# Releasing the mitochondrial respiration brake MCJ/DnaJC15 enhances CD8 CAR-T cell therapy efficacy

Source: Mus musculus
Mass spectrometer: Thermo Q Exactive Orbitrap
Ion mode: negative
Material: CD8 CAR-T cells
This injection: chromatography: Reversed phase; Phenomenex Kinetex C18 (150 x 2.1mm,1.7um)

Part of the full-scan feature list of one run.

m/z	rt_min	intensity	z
809.518	2.29	1.3e5	-
463.270	2.29	1.3e5	-
766.539	2.29	1.2e5	-
367.270	2.29	1.2e5	-
186.881	2.29	9.9e4	-
252.099	2.29	9.0e4	-
817.503	2.30	5.4e5	1
85.949	2.30	5.3e5	-
740.524	2.30	3.1e5	-
98.395	2.30	2.7e5	-
771.518	2.30	2.6e5	1
698.513	2.30	2.5e5	-
799.549	2.30	2.4e5	1
86.060	2.30	2.3e5	-
780.518	2.30	2.2e5	-
392.317	2.30	2.1e5	-
699.517	2.30	2.0e5	-
602.483	2.30	1.9e5	-
185.082	2.30	1.5e5	-
366.164	2.30	1.5e5	-
873.459	2.30	1.4e5	-
98.730	2.30	1.2e5	-
373.045	2.30	1.2e5	-
417.172	2.30	1.1e5	-
664.383	2.30	1.1e5	-
808.513	2.30	1.1e5	-
835.534	2.30	6.2e5	-
470.261	2.30	6.1e5	1
429.250	2.30	5.5e5	1
733.174	2.30	3.1e5	-
295.228	2.30	1.8e5	-
748.566	2.30	1.6e5	-
389.094	2.30	1.4e5	-
427.182	2.30	1.4e5	-
617.482	2.30	1.3e5	-
267.197	2.30	1.2e5	-
465.226	2.30	1.1e5	-
377.197	2.30	1.1e5	-
224.032	2.30	1.1e5	-
797.534	2.30	1.1e5	-
